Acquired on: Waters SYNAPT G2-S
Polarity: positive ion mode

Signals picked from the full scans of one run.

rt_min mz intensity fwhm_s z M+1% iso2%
9.71 293.171 1.8e2 31 - - -
9.79 311.126 1.0e3 28 - - -
9.79 257.136 5.7e2 127 - - -
9.79 216.837 3.1e2 75 - - -
9.79 136.112 2.7e2 92 - - -
9.79 268.261 2.2e2 48 - - -
9.79 300.789 1.5e2 39 - - -
9.85 327.099 6.1e2 12 - - -
9.85 405.171 2.9e2 111 - - -
9.85 201.073 2.9e2 96 - - -
9.85 179.107 2.7e2 64 - - -
9.85 289.126 2.7e2 41 - - -
9.85 210.156 2.3e2 24 - - -
9.85 305.156 2.3e2 64 - - -
9.85 335.058 2.1e2 16 - - -
9.92 171.100 4.7e2 72 - - -
9.92 150.103 2.9e2 208 - - -
9.92 343.073 2.9e2 28 - - -
9.92 238.226 2.7e2 67 - - -
9.92 258.280 2.4e2 60 - - -
9.92 231.123 2.4e2 67 - - -
9.92 207.112 1.7e2 36 - - -
9.92 235.205 1.5e2 41 - - -
9.92 159.020 1.2e2 36 - - -
9.98 215.125 1.1e3 232 - - -
9.98 184.889 7.1e2 98 - - -
9.98 355.285 4.6e2 64 - - -
9.98 280.095 2.7e2 210 - - -
9.98 343.297 2.5e2 28 - - -
9.98 252.877 2.2e2 123 - - -
9.98 350.252 2.1e2 36 - - -
9.98 174.080 1.8e2 28 - - -
9.98 320.862 1.7e2 64 - - -
10.06 317.119 8.2e2 108 - - -
10.06 200.863 5.4e2 64 - - -
10.06 229.086 4.8e2 69 - - -
10.06 430.913 3.0e2 51 - - -
10.06 221.152 2.0e2 36 - - -
10.06 249.221 1.6e2 72 - - -
10.12 336.836 3.2e2 39 - - -
10.12 323.127 2.2e2 44 - - -
10.12 281.082 2.2e2 44 - - -
10.12 135.003 1.3e2 36 - - -
10.17 125.091 4.2e2 43 - - -
10.17 109.076 3.3e2 127 - - -
10.17 224.029 2.7e2 36 - - -
10.17 691.497 2.3e2 44 - - -
10.17 133.077 2.1e2 59 - - -
10.17 373.217 2.0e2 31 - - -
10.17 180.113 1.9e2 33 - - -
10.17 150.129 1.7e2 72 - - -
10.17 228.232 1.3e2 47 - - -
10.25 427.340 7.9e2 20 - - -
10.25 195.174 1.4e2 47 - - -
10.31 326.377 3.0e2 75 - - -
10.31 215.089 2.7e2 159 - - -
10.31 181.073 2.0e2 47 - - -
10.31 399.308 1.6e2 31 - - -
10.31 156.012 1.4e2 80 - - -
10.39 114.066 7.5e2 88 - - -
10.39 247.166 2.7e2 115 - - -
10.39 268.263 2.4e2 52 - - -
10.39 402.359 2.0e2 31 - - -
10.39 291.158 1.6e2 41 - - -
10.44 524.356 6.1e2 12 - - -
10.44 236.166 3.3e2 24 - - -
10.44 333.093 2.9e2 47 - - -
10.44 110.072 2.9e2 155 - - -
10.44 218.109 2.7e2 56 - - -
10.44 354.284 2.4e2 72 - - -
10.44 279.155 1.8e2 20 - - -
10.44 302.079 1.7e2 23 - - -
10.44 786.819 1.2e2 32 - - -
10.52 261.109 3.3e2 60 - - -
10.52 174.090 1.9e2 47 - - -
10.52 420.883 1.9e2 67 - - -
10.52 845.689 1.9e2 39 - - -
10.52 139.098 1.8e2 72 - - -
10.52 179.107 1.6e2 39 - - -
10.52 272.154 1.5e2 47 - - -
10.58 174.127 4.9e2 83 - - -
10.58 162.102 3.6e2 28 - - -
10.58 301.162 3.5e2 134 - - -
10.58 352.897 2.7e2 68 - - -
10.58 210.156 2.1e2 20 - - -
10.58 141.983 1.8e2 47 - - -
10.58 136.049 1.7e2 20 - - -
10.58 136.022 1.6e2 56 - - -
10.58 161.108 1.6e2 83 - - -
10.58 143.040 1.3e2 56 - - -
10.58 335.064 1.2e2 36 - - -
10.64 393.296 9.3e2 15 - - -
10.64 337.104 3.5e2 72 - - -
10.64 282.225 2.4e2 44 - - -
10.64 147.093 1.7e2 64 - - -
10.64 283.281 1.7e2 47 - - -
10.71 245.078 7.8e2 84 - - -
10.71 239.088 1.6e2 72 - - -
10.71 368.424 1.5e2 87 - - -
10.77 315.177 5.3e2 60 - - -
10.77 125.107 4.7e2 41 - - -
10.77 449.200 2.9e2 70 - - -
10.77 163.098 2.8e2 75 - - -
10.77 718.834 2.5e2 36 - - -
10.77 333.336 1.7e2 43 - - -
10.77 174.082 1.7e2 36 - - -
10.77 211.026 1.6e2 39 - - -
10.77 285.076 1.6e2 39 - - -
10.77 225.111 1.5e2 28 - - -
10.77 435.167 1.4e2 32 - - -
10.85 123.092 4.5e2 83 - - -
10.85 175.132 2.8e2 111 - - -
10.85 313.161 2.5e2 56 - - -
10.85 650.848 2.4e2 31 - - -
10.85 227.154 1.9e2 60 - - -
10.85 178.135 1.8e2 23 - - -
10.85 366.138 1.8e2 64 - - -
10.85 210.194 1.7e2 70 - - -
10.85 190.098 1.4e2 24 - - -
10.85 112.896 1.4e2 39 - - -
10.91 251.237 5.2e2 160 - - -
10.91 227.127 3.5e2 49 - - -
10.91 354.285 3.4e2 122 - - -
10.91 213.146 3.1e2 31 - - -
10.91 817.664 2.7e2 81 - - -
10.91 203.106 1.6e2 73 - - -
10.99 247.116 2.8e2 88 - - -
10.99 121.040 2.3e2 185 - - -
10.99 684.203 2.2e2 23 - - -
10.99 498.899 2.0e2 118 - - -
10.99 184.023 1.7e2 67 - - -
10.99 175.017 1.4e2 28 - - -
11.04 457.271 8.5e2 24 1 29 -
11.04 441.295 4.1e2 28 - - -
11.04 237.111 3.0e2 23 - - -
11.04 430.388 2.7e2 61 - - -
11.04 311.257 2.4e2 62 - - -
11.04 224.027 2.3e2 52 - - -
11.04 598.831 2.1e2 44 - - -
11.04 231.120 2.1e2 81 - - -
11.04 136.064 1.7e2 28 - - -
11.04 175.586 1.6e2 39 - - -
11.04 377.118 1.6e2 28 - - -
11.04 329.229 1.3e2 42 - - -
11.10 375.213 4.9e2 220 - - -
11.10 335.127 2.2e2 32 - - -
11.10 326.886 2.0e2 140 - - -
11.10 151.097 1.9e2 65 - - -
11.10 111.079 1.7e2 28 - - -
11.10 253.144 1.6e2 32 - - -
11.10 317.131 1.6e2 47 - - -
11.18 218.107 2.3e2 90 - - -
11.18 354.282 2.3e2 28 - - -
11.23 132.063 5.5e2 43 - - -
11.23 394.876 4.8e2 36 - - -
11.23 137.108 3.5e2 87 - - -
11.23 133.077 2.3e2 24 - - -
11.23 139.050 1.4e2 28 - - -
11.31 279.093 7.7e2 74 - - -
11.31 273.094 5.1e2 31 - - -
11.31 134.070 2.6e2 80 - - -
11.31 619.407 2.3e2 23 - - -
11.31 112.896 2.0e2 29 - - -
11.31 120.081 1.7e2 87 - - -
11.31 249.183 1.7e2 36 - - -
11.31 168.112 1.5e2 47 - - -
11.37 231.146 3.9e2 53 - - -
11.37 243.121 3.1e2 39 - - -
11.37 446.880 2.8e2 38 - - -
11.45 236.171 4.4e2 77 - - -
11.45 271.187 3.4e2 140 - - -
11.45 141.984 2.2e2 45 - - -
11.45 216.836 2.1e2 15 - - -
11.45 261.127 2.1e2 34 - - -
11.45 234.894 2.0e2 29 - - -
11.45 384.843 1.8e2 63 - - -
11.45 153.102 1.7e2 38 - - -
11.45 307.049 1.3e2 20 - - -
11.51 273.184 2.4e2 32 - - -
11.51 190.913 2.2e2 26 - - -
11.51 435.167 2.0e2 125 - - -
11.51 136.087 2.0e2 55 - - -
11.51 220.143 1.8e2 38 - - -
11.51 770.844 1.4e2 34 - - -
11.56 223.205 7.9e2 153 - - -
11.56 307.152 7.3e2 57 - - -
11.56 707.125 4.9e2 21 1 54 -
11.56 394.871 4.8e2 33 - - -
11.56 221.115 2.8e2 71 - - -
11.56 478.833 2.5e2 38 - - -
11.61 640.440 3.5e2 21 - - -
11.61 452.833 2.6e2 86 - - -
11.61 530.847 2.6e2 68 - - -
11.61 162.101 1.6e2 29 - - -
11.61 846.702 1.4e2 38 - - -
11.61 349.181 1.2e2 21 - - -
11.67 122.096 5.0e2 33 - - -
11.67 361.147 4.4e2 61 - - -
11.67 315.177 3.9e2 82 - - -
11.67 103.075 1.8e2 137 - - -
11.67 393.300 1.8e2 29 - - -
11.67 410.848 1.8e2 37 - - -
11.67 292.071 1.7e2 34 - - -
11.67 166.108 1.6e2 50 - - -
11.67 360.362 1.5e2 18 - - -
11.67 309.103 1.2e2 37 - - -
11.73 633.110 9.1e2 12 - - -
11.73 229.086 5.7e2 111 - - -
11.73 187.094 2.8e2 58 - - -
11.73 402.356 2.8e2 37 - - -
11.73 174.083 2.1e2 37 - - -
11.73 272.153 1.9e2 42 - - -
11.73 193.133 1.9e2 34 - - -
11.73 151.090 1.1e2 22 - - -
11.80 334.062 3.2e2 27 - - -
11.80 818.671 3.0e2 93 - - -
11.80 125.071 2.9e2 44 - - -
11.80 734.808 2.6e2 68 - - -
11.80 166.580 2.2e2 31 - - -
11.80 425.136 2.1e2 52 - - -
11.80 224.029 2.0e2 31 - - -
11.80 283.221 1.9e2 34 - - -
11.80 167.078 1.7e2 29 - - -
11.86 758.219 5.2e2 31 1 71 53
11.86 582.860 4.3e2 30 - - -
11.86 230.248 4.3e2 89 - - -
11.86 719.517 3.4e2 31 - - -
11.86 274.873 2.6e2 27 - - -
11.86 161.096 2.0e2 57 - - -
11.86 154.097 1.7e2 26 - - -
11.86 465.172 1.4e2 27 - - -
11.93 313.084 5.2e2 34 - - -
11.93 373.119 4.7e2 53 - - -
11.93 779.148 4.1e2 26 1 69 77
11.93 243.119 3.6e2 91 - - -
11.93 331.208 3.4e2 109 - - -
11.93 333.094 3.1e2 112 - - -
11.93 213.146 2.3e2 45 - - -
11.93 405.174 2.2e2 26 - - -
11.93 118.066 1.9e2 41 - - -
11.93 377.176 1.2e2 37 - - -
11.99 237.221 1.0e3 259 - - -
11.99 357.147 5.9e2 50 - - -
11.99 462.862 4.9e2 16 - - -
11.99 136.113 2.6e2 27 - - -
11.99 666.822 2.3e2 130 - - -
11.99 149.106 2.1e2 22 - - -
11.99 285.133 1.9e2 29 - - -
11.99 175.586 1.5e2 21 - - -
11.99 250.867 1.3e2 22 - - -
12.07 282.278 7.0e2 199 - - -
12.07 182.058 2.2e2 134 - - -
12.07 640.823 1.7e2 29 - - -
12.07 136.065 1.6e2 30 - - -
12.07 175.017 1.3e2 42 - - -
12.12 273.147 2.8e2 47 - - -
12.12 759.213 2.2e2 45 - - -
12.12 478.834 2.1e2 42 - - -
12.12 398.239 2.1e2 30 - - -
12.12 273.182 1.6e2 40 - - -
12.12 329.228 1.4e2 25 - - -
12.12 314.078 1.4e2 18 - - -
12.18 138.103 3.8e2 80 - - -
12.18 227.126 3.7e2 109 - - -
12.18 381.109 2.6e2 134 - - -
12.18 650.844 2.4e2 83 - - -
12.18 268.264 2.4e2 79 - - -
12.18 285.073 1.9e2 44 - - -
12.18 369.295 1.2e2 22 - - -
12.23 282.219 2.4e2 34 - - -
12.23 259.063 2.2e2 29 - - -
12.23 285.204 2.2e2 86 - - -
12.23 421.232 2.2e2 66 - - -
12.23 307.187 1.3e2 25 - - -
12.29 708.517 4.6e2 10 - - -
12.29 257.137 4.1e2 40 - - -
12.29 323.125 2.9e2 113 - - -
12.29 343.296 2.4e2 61 - - -
12.29 504.843 1.5e2 34 - - -
12.34 240.232 6.4e2 129 - - -
12.34 514.871 4.6e2 21 - - -
12.34 327.250 2.0e2 56 - - -
12.34 551.632 1.5e2 46 - - -
12.34 123.941 1.4e2 33 - - -
12.42 307.150 8.5e2 188 - - -
12.42 332.330 3.7e2 86 - - -
12.42 429.236 3.1e2 62 - - -
12.42 327.076 2.2e2 15 - - -
12.42 110.009 1.4e2 57 - - -
12.42 267.157 1.3e2 27 - - -
12.42 102.128 1.1e2 21 - - -
12.48 245.114 6.1e2 235 - - -
12.48 405.171 2.6e2 65 - - -
12.48 224.027 1.5e2 22 - - -
12.48 663.460 1.4e2 38 - - -
12.48 150.127 1.3e2 52 - - -
12.55 162.102 3.3e2 76 - - -
12.55 301.160 3.2e2 75 - - -
12.55 402.359 2.5e2 38 - - -
12.55 165.102 2.4e2 19 - - -
12.55 114.893 2.2e2 26 - - -
12.55 368.425 2.1e2 38 - - -
12.55 139.915 1.6e2 45 - - -
12.55 287.144 1.3e2 42 - - -
12.55 685.200 1.3e2 27 - - -
12.60 291.111 7.5e2 156 - - -
12.60 261.131 3.5e2 60 - - -
12.60 144.080 3.0e2 40 - - -
12.60 377.120 2.6e2 81 - - -
12.60 231.147 2.5e2 31 - - -
12.60 817.662 2.2e2 22 - - -
12.60 845.699 2.1e2 86 - - -
12.60 281.084 1.8e2 24 - - -
12.60 313.089 1.7e2 27 - - -
12.60 252.241 1.6e2 27 - - -
12.60 289.067 1.5e2 44 - - -
12.60 300.164 1.2e2 47 - - -
12.68 273.167 1.1e3 256 - - -
12.68 209.190 1.0e3 91 - - -
12.68 227.156 3.1e2 42 - - -
12.68 184.890 2.2e2 38 - - -
12.68 176.118 1.9e2 34 - - -
12.68 249.183 1.3e2 38 - - -
12.74 280.097 3.4e2 96 - - -
12.74 361.144 3.1e2 88 - - -
12.74 666.815 2.2e2 27 - - -
12.74 398.240 1.4e2 34 - - -
12.80 175.132 3.4e2 34 - - -
12.80 291.155 2.4e2 83 - - -
12.80 258.278 2.3e2 98 - - -
12.80 224.208 1.5e2 56 - - -
12.86 351.099 4.0e2 223 - - -
12.86 141.091 2.7e2 91 - - -
12.86 341.264 2.6e2 46 - - -
12.86 164.119 2.3e2 148 - - -
12.86 249.220 2.2e2 71 - - -
12.86 133.076 1.6e2 22 - - -
12.91 123.057 3.7e2 27 - - -
12.91 225.044 3.6e2 54 - - -
12.91 236.173 3.2e2 42 - - -
12.91 237.111 3.0e2 61 - - -
12.91 218.109 2.9e2 64 - - -
12.91 179.106 1.8e2 19 - - -
12.91 149.083 1.7e2 68 - - -
12.91 136.022 1.7e2 20 - - -
12.91 274.171 1.6e2 31 - - -
12.91 156.042 1.6e2 42 - - -
12.99 240.234 4.2e2 27 - - -
12.99 271.151 3.9e2 68 - - -
12.99 149.026 2.4e2 20 - - -
12.99 368.873 2.0e2 23 - - -
12.99 740.750 1.7e2 23 - - -
12.99 135.003 1.6e2 160 - - -
13.05 179.064 4.7e2 62 - - -
13.05 236.170 3.4e2 28 - - -
13.05 111.092 2.8e2 27 - - -
13.05 233.013 1.7e2 23 - - -
13.10 219.138 4.3e2 33 - - -
13.10 247.117 2.9e2 12 - - -
13.10 488.869 2.3e2 23 - - -
13.10 504.842 2.0e2 23 - - -
13.18 232.896 6.9e2 51 - - -
13.18 313.086 5.7e2 28 - - -
13.18 245.106 5.2e2 30 - - -
13.18 436.857 4.7e2 24 - - -
13.18 384.846 4.5e2 16 - - -
13.18 216.922 4.1e2 39 - - -
13.18 452.831 3.4e2 15 - - -
13.18 724.779 3.1e2 49 - - -
13.18 761.562 3.0e2 16 - - -
13.18 698.772 2.3e2 28 - - -
13.18 640.822 1.8e2 27 - - -
13.18 546.825 1.7e2 42 - - -
13.18 808.736 1.4e2 28 - - -
13.24 122.925 1.0e3 16 - - -
13.24 213.110 7.1e2 28 - - -
13.24 174.938 6.9e2 25 - - -
13.24 290.074 5.4e2 21 - - -
13.24 530.849 4.8e2 13 - - -
13.24 274.873 4.8e2 31 - - -
13.24 148.087 4.3e2 67 - - -
13.24 158.096 4.1e2 122 - - -
13.24 166.098 3.6e2 111 - - -
13.24 598.835 3.4e2 16 - - -
13.24 818.758 3.2e2 16 - - -
13.24 614.806 2.9e2 20 - - -
13.24 112.896 2.1e2 83 - - -
13.24 844.783 2.1e2 28 - - -
13.24 139.098 2.0e2 72 - - -
13.32 146.981 9.1e2 28 - - -
13.32 271.165 6.8e2 12 - - -
13.32 189.114 4.0e2 36 - - -
13.32 163.098 3.9e2 46 - - -
13.32 233.078 3.2e2 66 - - -
13.32 244.923 3.0e2 33 - - -
13.32 335.058 2.2e2 46 - - -
13.46 141.936 1.1e3 16 - - -
13.46 132.955 1.0e3 28 - - -
13.46 105.963 7.3e2 20 - - -
13.46 134.953 7.1e2 25 - - -
